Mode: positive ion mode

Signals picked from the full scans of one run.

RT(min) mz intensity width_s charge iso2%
11.36 100.015 1.4e1 8 - -
11.36 527.259 1.3e1 7 - -
11.36 158.003 1.2e1 7 - -
11.37 114.013 6.1e0 5 - -
11.37 137.967 6.2e0 5 - -
11.38 633.215 2.6e1 5 - -
11.38 140.995 1.8e1 3 - -
11.38 288.632 1.6e1 3 - -
11.38 412.213 1.4e1 5 - -
11.38 117.962 1.3e1 4 - -
11.38 102.094 5.1e0 5 - -
11.39 633.202 1.7e1 6 - -
11.39 259.208 1.4e1 6 - -
11.40 523.303 1.5e1 4 - -
11.40 559.147 5.1e0 5 - -
11.41 467.122 6.1e0 5 - -
11.41 137.990 5.1e0 5 - -
11.42 130.970 3.1e1 10 - -
11.42 182.983 2.3e1 4 - -
11.42 111.524 2.3e1 5 - -
11.42 619.248 1.5e1 3 - -
11.42 100.011 9.1e0 4 - -
11.42 102.024 5.8e0 6 - -
11.42 139.990 3.7e1 20 - -
11.42 471.158 8.1e0 6 - -
11.43 184.993 2.6e1 4 - -
11.44 143.962 2.8e1 7 - -
11.44 144.978 7.1e0 5 - -
11.46 111.985 1.3e1 6 - -
11.46 223.995 1.2e1 5 - -
11.46 101.075 9.1e0 6 - -
11.46 101.504 4.1e0 5 - -
11.46 577.248 4.1e0 5 - -
11.47 635.213 2.5e1 13 - -
11.48 145.956 1.1e1 7 - -
11.48 109.524 4.1e0 6 - -
11.48 470.256 8.1e0 6 - -
11.48 137.977 6.1e0 5 - -
11.48 287.636 5.7e0 6 - -
11.50 261.228 2.0e1 4 - -
11.51 597.309 1.2e1 3 - -
11.51 125.966 5.0e0 5 - -
11.52 488.251 1.9e1 8 1 -
11.53 140.995 1.5e1 4 - -
11.53 479.307 3.4e1 6 - -
11.53 184.987 3.0e1 4 - -
11.53 337.281 2.4e1 5 - -
11.53 101.513 7.1e0 4 - -
11.54 102.508 4.1e0 7 - -
11.54 620.272 4.1e0 3 - -
11.55 241.890 2.8e1 9 - -
11.55 112.518 1.8e1 8 - -
11.55 114.963 5.1e0 4 - -
11.56 469.242 2.8e1 4 - -
11.56 101.508 7.1e0 4 - -
11.57 580.289 1.5e1 6 - -
11.57 171.999 9.1e0 8 - -
11.58 460.288 5.1e0 5 - -
11.59 561.192 1.0e1 5 - -
11.59 632.195 6.1e0 3 - -
11.60 171.155 3.0e0 6 - -
11.61 469.235 3.0e1 5 - -
11.61 163.995 7.1e0 5 - -
11.61 204.971 4.1e0 5 - -
11.62 101.074 1.4e1 3 - -
11.62 142.995 8.1e0 4 - -
11.62 110.528 4.8e0 4 - -
11.63 113.018 2.5e1 10 - -
11.63 115.972 2.1e1 3 - -
11.63 261.229 1.5e1 4 - -
11.63 569.241 5.8e0 5 - -
11.64 159.965 1.4e1 4 - -
11.64 538.311 6.1e0 5 - -
11.64 143.961 3.0e1 14 - -
11.65 559.181 8.1e0 3 - -
11.66 158.006 1.3e1 5 - -
11.66 454.281 5.1e0 3 - -
11.67 579.292 2.5e1 6 - -
11.67 145.955 1.5e1 7 - -
11.68 140.964 6.1e0 4 - -
11.68 300.958 2.0e0 5 - -
11.69 169.981 1.4e1 5 - -
11.69 100.019 7.7e0 3 - -
11.69 188.984 4.1e0 4 - -
11.69 495.311 2.0e0 3 - -
11.70 111.519 3.2e1 8 - -
11.70 489.264 2.1e1 6 - -
11.70 138.984 9.1e0 5 - -
11.70 109.966 5.1e0 4 - -
11.70 244.893 3.0e0 6 - -
11.70 119.964 3.0e0 2 - -
11.71 130.971 3.2e1 12 - -
11.72 337.273 1.6e1 6 - -
11.72 141.001 1.5e1 3 - -
11.72 101.513 9.1e0 4 - -
11.72 102.130 6.4e0 5 - -
11.72 111.845 6.1e0 5 - -
11.72 112.337 3.0e0 3 - -
11.73 158.001 1.4e1 3 - -
11.73 153.982 1.0e1 5 - -
